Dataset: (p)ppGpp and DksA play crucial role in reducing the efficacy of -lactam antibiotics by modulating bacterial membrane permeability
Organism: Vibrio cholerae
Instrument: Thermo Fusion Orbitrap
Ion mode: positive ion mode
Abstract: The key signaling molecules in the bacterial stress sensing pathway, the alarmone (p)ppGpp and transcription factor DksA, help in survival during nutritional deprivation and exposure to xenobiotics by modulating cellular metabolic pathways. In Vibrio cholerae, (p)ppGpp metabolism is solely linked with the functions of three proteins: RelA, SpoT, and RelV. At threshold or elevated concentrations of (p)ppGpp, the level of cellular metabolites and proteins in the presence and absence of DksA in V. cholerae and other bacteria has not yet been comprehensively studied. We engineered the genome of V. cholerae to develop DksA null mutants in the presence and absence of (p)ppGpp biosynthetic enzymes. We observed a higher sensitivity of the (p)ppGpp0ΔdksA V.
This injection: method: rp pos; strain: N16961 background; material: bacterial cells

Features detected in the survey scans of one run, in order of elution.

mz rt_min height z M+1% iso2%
278.2327 2.14 4.7e3 - - -
134.0894 2.14 4.1e3 - - -
202.9863 2.17 3.0e4 - - -
101.0235 2.17 2.7e4 - - -
141.0158 2.17 2.0e4 - - -
275.0075 2.17 1.8e4 - - -
218.9587 2.17 1.8e4 - - -
133.1012 2.17 1.8e4 - - -
249.9771 2.17 1.3e4 - - -
187.0087 2.17 9.7e3 - - -
183.1015 2.17 9.2e3 - - -
207.0080 2.17 8.5e3 - - -
220.9969 2.17 8.4e3 - - -
221.0236 2.17 6.6e3 - - -
520.1391 2.17 5.3e3 - - -
144.1101 2.17 4.8e3 - - -
104.0343 2.17 3.9e3 - - -
130.9652 2.20 2.7e4 - - -
217.1183 2.20 2.7e4 - - -
82.0734 2.20 1.5e4 - - -
188.1155 2.20 1.3e4 - - -
174.9914 2.20 1.2e4 - - -
115.0390 2.20 1.1e4 - - -
239.0950 2.20 9.7e3 - - -
119.0704 2.20 5.6e3 - - -
239.1489 2.20 4.9e3 - - -
189.1122 2.20 4.6e3 - - -
187.0965 2.20 4.6e3 - - -
194.1621 2.20 4.5e3 - - -
242.2196 2.20 4.5e3 - - -
104.0707 2.20 4.0e3 - - -
219.2108 2.20 3.7e3 - - -
202.1801 2.23 3.6e4 - - -
299.0793 2.23 1.8e4 - - -
310.2071 2.23 7.3e3 - - -
136.1050 2.23 5.6e3 - - -
159.1380 2.29 1.3e4 - - -
225.0430 2.29 7.7e3 - - -
259.2268 2.29 6.7e3 - - -
348.0705 2.29 6.0e3 - - -
332.2796 2.29 5.7e3 - - -
139.1392 2.29 4.8e3 - - -
135.0805 2.32 2.3e4 - - -
374.1033 2.32 1.2e4 - - -
205.1183 2.32 8.0e3 - - -
161.9696 2.32 7.1e3 - - -
300.0613 2.32 6.6e3 - - -
243.1956 2.32 5.4e3 - - -
141.0547 2.32 4.6e3 - - -
93.0128 2.32 3.6e3 - - -
97.1013 2.35 2.2e4 - - -
375.0952 2.35 1.4e4 - - -
165.1638 2.35 6.7e3 - - -
179.1795 2.35 4.7e3 - - -
226.1591 2.35 4.6e3 - - -
85.0649 2.38 1.9e4 - - -
394.3471 2.38 6.3e3 - - -
74.0683 2.38 6.2e3 - - -
383.0336 2.38 6.0e3 - - -
430.0888 2.38 5.5e3 - - -
265.2163 2.38 3.6e3 - - -
513.1046 2.41 7.4e3 - - -
579.0422 2.41 6.4e3 - - -
223.0966 2.41 4.2e3 - - -
352.0365 2.41 4.2e3 - - -
160.0968 2.41 4.1e3 - - -
489.1465 2.44 3.5e4 1 22 -
343.9938 2.44 3.1e4 - - -
511.1285 2.44 3.0e4 - - -
345.0018 2.44 2.1e4 - - -
313.0517 2.44 1.7e4 - - -
334.9729 2.44 1.6e4 - - -
278.5726 2.44 1.3e4 - - -
195.1228 2.44 1.2e4 - - -
163.1118 2.44 1.1e4 - - -
325.0174 2.44 1.1e4 - - -
315.0405 2.44 1.1e4 - - -
283.0328 2.44 1.1e4 - - -
573.0990 2.44 7.6e3 - - -
542.0581 2.44 6.8e3 - - -
247.2268 2.44 6.4e3 - - -
173.0793 2.44 4.3e3 - - -
163.0754 2.44 3.8e3 - - -
235.1905 2.44 3.7e3 - - -
166.0944 2.47 6.2e3 - - -
428.3817 2.47 4.9e3 - - -
219.2108 2.47 4.1e3 - - -
125.0026 2.50 1.1e4 - - -
149.0449 2.50 9.8e3 - - -
189.1234 2.50 9.0e3 - - -
387.0083 2.50 5.5e3 - - -
128.1071 2.50 4.9e3 - - -
143.0340 2.50 4.5e3 - - -
141.0659 2.50 4.0e3 - - -
142.1308 2.50 3.8e3 - - -
241.2050 2.50 3.1e3 - - -
225.0605 2.53 2.4e4 - - -
269.1608 2.53 1.8e4 - - -
199.2056 2.53 1.7e4 - - -
90.9478 2.53 1.6e4 - - -
284.2666 2.53 9.7e3 - - -
241.2526 2.53 4.7e3 - - -
195.1000 2.53 4.2e3 - - -
145.1224 2.55 2.7e4 - - -
285.2788 2.55 2.5e4 - - -
255.2683 2.55 1.3e4 - - -
183.1015 2.55 1.1e4 - - -
356.0693 2.55 1.0e4 - - -
176.9845 2.55 8.9e3 - - -
267.2319 2.55 6.4e3 - - -
81.0449 2.55 6.1e3 - - -
97.0077 2.55 4.9e3 - - -
203.1430 2.55 4.5e3 - - -
201.1122 2.55 4.4e3 - - -
93.0548 2.55 4.2e3 - - -
99.1170 2.58 2.0e4 - - -
253.2527 2.58 7.4e3 - - -
431.0682 2.58 6.2e3 - - -
142.1672 2.58 5.3e3 - - -
197.1167 2.58 4.9e3 - - -
316.1503 2.58 4.5e3 - - -
455.0812 2.58 4.5e3 - - -
130.9652 2.61 2.9e4 - - -
157.1587 2.61 2.1e4 - - -
227.2370 2.61 1.4e4 - - -
213.2213 2.61 9.8e3 - - -
298.0861 2.61 9.7e3 - - -
129.0546 2.61 7.6e3 - - -
84.0809 2.61 6.9e3 - - -
152.0165 2.61 5.9e3 - - -
375.1016 2.61 5.8e3 - - -
187.1693 2.61 5.8e3 - - -
153.0546 2.61 5.6e3 - - -
300.0613 2.61 5.5e3 - - -
256.1601 2.61 5.1e3 - - -
272.2665 2.61 4.2e3 - - -
165.0910 2.64 4.1e4 - - -
344.1105 2.64 8.8e3 - - -
449.1214 2.64 6.7e3 - - -
107.9505 2.64 6.1e3 - - -
143.1431 2.67 2.4e4 - - -
163.9403 2.67 1.6e4 - - -
132.9983 2.67 1.3e4 - - -
535.1883 2.67 1.3e4 - - -
166.9864 2.67 8.3e3 - - -
100.0394 2.67 6.6e3 - - -
163.0390 2.67 5.7e3 - - -
383.1678 2.67 5.4e3 - - -
115.0503 2.67 5.3e3 - - -
95.0493 2.67 4.6e3 - - -
125.0427 2.67 4.5e3 - - -
152.9975 2.70 1.7e4 - - -
141.0910 2.70 1.5e4 - - -
91.0391 2.70 9.8e3 - - -
290.1347 2.70 9.4e3 - - -
151.1482 2.70 9.0e3 - - -
179.1066 2.70 6.6e3 - - -
90.0632 2.70 5.0e3 - - -
207.1591 2.70 4.5e3 - - -
120.9809 2.73 2.5e4 - - -
164.9481 2.73 2.0e4 - - -
246.1449 2.73 1.1e4 - - -
173.1536 2.73 9.2e3 - - -
217.1071 2.73 8.1e3 - - -
143.1180 2.73 7.0e3 - - -
265.1799 2.73 3.3e3 - - -
177.9560 2.76 4.0e4 - - -
136.0758 2.76 3.6e4 - - -
463.1309 2.76 1.7e4 1 31 -
123.0442 2.76 1.3e4 - - -
135.9454 2.76 1.2e4 - - -
184.9693 2.76 8.8e3 - - -
195.9665 2.76 6.0e3 - - -
151.0088 2.76 5.4e3 - - -
266.0336 2.76 5.2e3 - - -
93.0128 2.76 5.0e3 - - -
213.1234 2.76 3.9e3 - - -
130.9652 2.79 3.0e4 - - -
195.0877 2.79 2.5e4 - - -
455.4073 2.79 7.2e3 - - -
179.1794 2.79 4.5e3 - - -
158.1257 2.79 4.4e3 - - -
594.1586 2.79 4.3e3 - - -
469.0993 2.79 4.1e3 - - -
163.0754 2.79 3.7e3 - - -
106.9921 2.82 1.4e4 - - -
125.1326 2.82 8.7e3 - - -
79.0544 2.82 8.7e3 - - -
76.0395 2.82 8.1e3 - - -
164.0567 2.82 5.4e3 - - -
241.1798 2.82 5.3e3 - - -
160.0968 2.82 4.9e3 - - -
250.2013 2.82 3.7e3 - - -
464.1432 2.85 1.1e4 - - -
406.3529 2.85 1.0e4 - - -
201.1849 2.85 9.0e3 - - -
154.0839 2.85 6.6e3 - - -
118.9427 2.88 4.4e4 - - -
241.2162 2.88 2.6e4 - - -
249.1850 2.88 1.6e4 - - -
441.2977 2.88 1.4e4 - - -
133.1007 2.88 1.4e4 - - -
107.0492 2.88 7.7e3 - - -
227.1642 2.88 6.4e3 - - -
313.2141 2.88 5.5e3 - - -
394.3470 2.88 5.1e3 - - -
124.1203 2.88 4.5e3 - - -
175.1481 2.88 4.0e3 - - -
267.2683 2.88 4.0e3 - - -
197.1169 2.88 3.9e3 - - -
219.1340 2.91 2.2e4 - - -
229.1799 2.91 6.0e3 - - -
272.2302 2.91 5.4e3 - - -
136.1202 2.91 4.0e3 - - -
125.0710 2.94 4.3e3 - - -
143.9969 2.94 3.9e3 - - -
224.0670 2.97 1.7e4 - - -
86.9929 2.97 1.7e4 - - -
167.9716 2.97 1.1e4 - - -
260.1969 2.97 1.1e4 - - -
193.0287 2.97 8.9e3 - - -
258.2509 2.97 8.2e3 - - -
221.0844 2.97 8.1e3 - - -
115.0387 2.97 7.6e3 - - -
375.1014 2.97 6.6e3 - - -
247.1289 2.97 5.8e3 - - -
131.0016 2.97 5.4e3 - - -
243.1955 2.97 4.9e3 - - -
251.2370 2.97 4.8e3 - - -
207.1591 2.97 4.7e3 - - -
105.0034 3.00 2.8e4 - - -
277.1799 3.00 2.6e4 - - -
136.9532 3.00 2.2e4 - - -
141.0910 3.00 1.4e4 - - -
260.1605 3.00 8.2e3 - - -
215.2006 3.00 7.0e3 - - -
468.1021 3.00 6.2e3 - - -
174.1278 3.00 5.8e3 - - -
225.1486 3.00 5.5e3 - - -
449.1218 3.00 5.5e3 - - -
203.1066 3.00 5.0e3 - - -
165.0910 3.03 4.1e4 - - -
233.1497 3.03 1.4e4 - - -
281.0744 3.03 1.3e4 - - -
183.1015 3.03 9.2e3 - - -
100.0839 3.03 8.4e3 - - -
406.1457 3.03 8.0e3 - - -
300.0613 3.03 5.5e3 - - -
161.1172 3.03 5.3e3 - - -
151.9746 3.03 4.7e3 - - -
205.1223 3.06 7.5e3 - - -
373.0809 3.06 6.8e3 - - -
163.1482 3.06 6.3e3 - - -
193.1213 3.06 6.2e3 - - -
323.0640 3.06 5.5e3 - - -
242.2195 3.06 4.8e3 - - -
115.0867 3.06 3.9e3 - - -
227.9383 3.09 1.3e4 - - -
211.2057 3.09 8.6e3 - - -
348.3109 3.09 5.4e3 - - -
96.0890 3.09 4.2e3 - - -
406.3530 3.12 2.0e4 - - -
154.0839 3.12 1.4e4 - - -
392.3372 3.12 1.2e4 - - -
326.0569 3.12 9.3e3 - - -
418.3164 3.12 7.9e3 - - -
153.0546 3.12 5.2e3 - - -
306.2429 3.12 4.0e3 - - -
105.0700 3.12 3.9e3 - - -
308.0812 3.15 4.1e4 2 25 -
635.1414 3.15 1.3e4 - - -
288.2251 3.15 8.2e3 - - -
156.1383 3.15 7.9e3 - - -
250.2014 3.15 5.3e3 - - -
141.0659 3.15 4.5e3 - - -
83.0493 3.18 5.8e3 - - -
113.9638 3.18 5.2e3 - - -
237.1839 3.18 4.6e3 - - -
273.1083 3.18 4.6e3 - - -
138.0548 3.18 4.6e3 - - -
394.3469 3.18 4.4e3 - - -
116.0165 3.18 4.3e3 - - -
217.2162 3.20 4.1e4 - - -
220.0638 3.20 3.1e4 - - -
291.1187 3.20 2.9e4 - - -
463.1457 3.20 1.8e4 - - -
151.0754 3.20 1.5e4 - - -
156.1464 3.20 7.8e3 - - -
594.1583 3.20 5.0e3 - - -
141.0910 3.23 1.7e4 - - -
240.1652 3.23 7.6e3 - - -
223.0966 3.23 4.7e3 - - -
313.2141 3.23 4.7e3 - - -
127.0503 3.26 2.8e4 - - -
119.0856 3.26 1.5e4 - - -
278.1170 3.26 9.2e3 - - -
146.9740 3.26 8.8e3 - - -
129.0546 3.26 7.4e3 - - -
208.1777 3.26 6.3e3 - - -
142.1672 3.26 5.2e3 - - -
267.2319 3.26 5.0e3 - - -
158.0028 3.26 4.7e3 - - -
241.2527 3.26 4.3e3 - - -
93.0548 3.26 4.3e3 - - -
130.9653 3.29 2.6e4 - - -
133.1013 3.29 1.5e4 - - -
77.0599 3.29 1.3e4 - - -
218.2196 3.29 7.6e3 - - -
245.9489 3.29 5.9e3 - - -
184.9693 3.29 5.2e3 - - -
111.0554 3.29 5.1e3 - - -
430.0889 3.29 5.0e3 - - -
128.1071 3.29 4.9e3 - - -
139.0390 3.29 4.1e3 - - -
237.1840 3.32 6.1e3 - - -
172.1414 3.32 4.5e3 - - -
169.0472 3.35 1.8e4 - - -
177.9923 3.35 1.5e4 - - -
421.3222 3.35 7.6e3 - - -
169.0859 3.35 7.0e3 - - -
207.2108 3.35 6.0e3 - - -
136.0758 3.35 5.8e3 - - -
297.2789 3.35 4.3e3 - - -
181.0859 3.35 4.0e3 - - -
251.2370 3.35 3.6e3 - - -
374.1030 3.38 7.9e3 - - -
243.1956 3.38 5.4e3 - - -
143.9969 3.38 4.9e3 - - -
104.0343 3.38 4.8e3 - - -
241.2048 3.38 4.7e3 - - -
141.0547 3.38 4.6e3 - - -
164.9791 3.38 4.4e3 - - -
101.0234 3.38 4.2e3 - - -
189.1639 3.38 4.1e3 - - -
306.0810 3.41 2.0e4 - - -
183.1744 3.41 1.6e4 - - -
115.0503 3.41 5.3e3 - - -
225.1486 3.41 4.0e3 - - -
215.1390 3.44 4.1e4 - - -
205.1951 3.44 2.2e4 - - -
159.9692 3.44 1.1e4 - - -
183.1014 3.44 1.1e4 - - -
276.1555 3.44 9.0e3 - - -
137.0598 3.44 7.3e3 - - -
131.9505 3.44 6.8e3 - - -
179.1064 3.44 5.4e3 - - -
272.2666 3.44 4.8e3 - - -
442.3013 3.44 4.5e3 - - -
141.1638 3.47 3.9e4 - - -
259.0924 3.47 1.1e4 - - -
248.9674 3.47 9.5e3 - - -
259.2269 3.47 6.9e3 - - -
158.0812 3.47 5.8e3 - - -
392.2878 3.47 5.6e3 - - -
179.1795 3.47 5.2e3 - - -
316.1333 3.47 4.8e3 - - -
115.0390 3.50 8.9e3 - - -
128.1152 3.50 6.6e3 - - -
203.1067 3.50 5.9e3 - - -
93.0128 3.50 5.5e3 - - -
141.0659 3.50 5.0e3 - - -
332.2796 3.50 5.0e3 - - -
383.1678 3.50 4.0e3 - - -
142.1308 3.50 3.7e3 - - -
197.1900 3.53 1.0e4 - - -
310.2071 3.53 7.7e3 - - -
243.2319 3.53 5.9e3 - - -
86.0966 3.53 5.5e3 - - -
104.0707 3.53 5.0e3 - - -
265.2163 3.53 4.8e3 - - -
189.1122 3.53 4.7e3 - - -
81.0449 3.53 4.3e3 - - -
126.0550 3.56 7.9e3 - - -
102.1279 3.56 5.4e3 - - -
164.9790 3.56 5.1e3 - - -
135.0233 3.56 5.1e3 - - -
176.9707 3.56 4.7e3 - - -
299.1264 3.59 6.9e3 - - -
187.0965 3.59 6.2e3 - - -
302.1720 3.59 5.9e3 - - -
153.0547 3.59 5.2e3 - - -
194.1469 3.59 5.2e3 - - -
205.1224 3.59 4.6e3 - - -
226.1591 3.59 4.4e3 - - -
219.2108 3.59 4.3e3 - - -
313.2141 3.59 4.2e3 - - -
242.2197 3.59 4.1e3 - - -
680.1101 3.62 1.3e4 - - -
348.1767 3.62 8.3e3 - - -
229.1799 3.62 6.3e3 - - -
239.1490 3.62 5.3e3 - - -
201.1121 3.62 5.1e3 - - -
173.0289 3.62 4.7e3 - - -
260.1606 3.65 2.4e4 - - -
666.2833 3.65 1.2e4 - - -
259.1905 3.65 4.5e3 - - -
535.1883 3.68 2.0e4 - - -
453.2143 3.68 1.8e4 - - -
317.1820 3.68 1.1e4 - - -
155.0703 3.68 7.2e3 - - -
